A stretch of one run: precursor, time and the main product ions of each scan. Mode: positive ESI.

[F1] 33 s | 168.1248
151.0971 [100]
150.0875 [8]
149.9518 [5]
144.9617 [5]
143.9982 [5]
125.9853 [12]
96.0436 [10]
89.0617 [40]
84.9615 [28]

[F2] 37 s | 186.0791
186.0822 [51]
181.9513 [21]
174.9873 [28]
169.0934 [36]
163.9415 [62]
159.9716 [36]
145.9307 [88]
143.9971 [24]
142.1220 [30]
126.9649 [45]
119.0061 [50]
117.9783 [100]

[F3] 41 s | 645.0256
645.0186 [100]
643.2428 [19]
641.5150 [14]
626.3035 [15]
626.2275 [16]
603.0145 [15]
598.9919 [21]
569.6998 [19]
496.9342 [14]
492.5006 [41]
483.9504 [15]
423.1469 [19]
392.9428 [17]
321.9669 [15]
311.8294 [13]
290.9384 [13]
258.8528 [16]
240.9881 [19]

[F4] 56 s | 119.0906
119.0886 [70]
96.9950 [100]
79.0522 [52]

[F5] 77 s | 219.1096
219.1101 [76]
217.1068 [100]
204.0039 [74]
202.1042 [31]
199.9516 [31]
184.0958 [74]
176.9986 [25]
176.1120 [49]
156.0961 [37]
142.0826 [25]
118.0847 [44]
116.8996 [53]
90.0549 [97]
87.0849 [41]
85.0644 [31]

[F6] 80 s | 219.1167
217.1032 [100]
212.9403 [14]
209.0671 [14]
201.1126 [17]
165.0719 [11]
143.9940 [14]
104.9008 [17]
90.0551 [21]

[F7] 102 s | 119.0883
119.0856 [100]
78.9840 [36]

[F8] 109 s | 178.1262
168.9620 [25]
159.9465 [25]
157.0961 [37]
155.9792 [22]
149.0122 [32]
147.9557 [30]
135.9464 [55]
134.9598 [47]
131.0887 [34]
131.0071 [26]
119.0482 [100]
114.9752 [39]

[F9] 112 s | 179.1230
179.1226 [52]
159.9454 [12]
150.0174 [15]
136.9289 [12]
129.9522 [14]
119.0502 [100]
118.9135 [12]
91.0552 [16]
91.0329 [19]
88.0112 [11]

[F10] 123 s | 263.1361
263.1372 [26]
261.1338 [100]
247.9194 [4]
222.9960 [5]
129.0128 [4]

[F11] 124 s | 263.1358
263.1350 [31]
261.1304 [100]

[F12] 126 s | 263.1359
263.1342 [47]
261.1314 [100]
201.9607 [4]
194.0102 [4]

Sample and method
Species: Homo sapiens
Acquired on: maXis
Study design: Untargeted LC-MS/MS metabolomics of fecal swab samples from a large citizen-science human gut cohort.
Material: feces
Extract: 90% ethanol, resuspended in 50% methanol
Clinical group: healthy
Project: AmericanGut3K dataset
Keywords: Fecal
